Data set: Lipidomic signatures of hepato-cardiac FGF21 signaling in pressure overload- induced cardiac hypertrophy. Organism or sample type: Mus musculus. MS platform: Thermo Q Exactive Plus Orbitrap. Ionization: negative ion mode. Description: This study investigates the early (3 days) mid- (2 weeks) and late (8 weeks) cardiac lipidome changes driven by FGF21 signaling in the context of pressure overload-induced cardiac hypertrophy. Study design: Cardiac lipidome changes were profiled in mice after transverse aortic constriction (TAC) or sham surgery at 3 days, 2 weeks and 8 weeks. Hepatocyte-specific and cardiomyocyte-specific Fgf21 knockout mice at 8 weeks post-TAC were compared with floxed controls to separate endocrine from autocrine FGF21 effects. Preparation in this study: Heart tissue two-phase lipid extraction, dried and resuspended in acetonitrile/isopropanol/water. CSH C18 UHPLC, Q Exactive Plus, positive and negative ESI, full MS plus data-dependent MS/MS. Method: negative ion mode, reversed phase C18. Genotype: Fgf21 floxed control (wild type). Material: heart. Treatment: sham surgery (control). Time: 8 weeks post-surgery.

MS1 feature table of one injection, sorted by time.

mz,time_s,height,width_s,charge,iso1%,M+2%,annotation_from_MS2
464.315,124,1.5e6,6,1,22,3,
199.850,128,9.4e5,15,-,-,-,
367.265,133,4.9e7,4,1,28,3,
197.851,133,5.1e5,30,-,-,-,
485.349,134,7.3e5,5,1,30,-,
499.365,146,2.8e6,4,1,28,4,
465.305,147,2.0e6,4,1,26,5,
641.428,158,8.2e5,6,1,33,8,
441.204,159,6.7e5,6,-,-,-,
156.894,160,7.3e5,32,-,-,-,
187.888,160,6.0e5,15,-,-,-,
355.159,162,9.4e6,6,1,13,-,
325.185,162,6.2e6,6,1,18,4,C18H29O3S-
311.169,162,4.6e6,6,1,17,5,C17H27O3S-
371.154,162,4.0e6,6,1,14,-,
339.200,162,3.3e6,6,1,18,3,
297.153,162,2.2e6,6,1,19,4,C16H25O3S-
433.113,162,1.2e6,6,1,14,38,
518.292,162,1.2e6,6,-,-,-,
431.112,162,9.1e5,6,-,-,-,
430.114,162,8.9e5,6,-,-,-,
159.893,162,7.8e5,83,-,-,-,
427.115,162,7.5e5,6,1,17,64,
265.148,162,7.0e5,6,1,9,-,
188.887,162,6.6e5,75,-,-,-,
311.164,162,6.1e5,6,1,22,34,
432.114,162,5.3e5,6,-,-,-,
255.233,164,5.2e5,7,-,-,-,
433.333,165,7.0e5,7,1,33,-,
258.901,166,1.0e6,13,-,-,-,
156.894,166,5.7e5,7,-,-,-,
535.181,167,3.6e6,5,1,20,40,
473.221,167,3.0e6,4,-,-,-,
457.227,167,2.5e6,4,-,-,-,
533.181,167,2.3e6,5,-,-,-,
529.183,167,2.1e6,5,1,24,58,
534.182,167,1.8e6,5,-,-,-,
201.858,167,1.7e6,12,1,6,2,
198.864,167,8.1e5,13,-,-,-,
195.854,167,7.3e5,8,-,-,-,
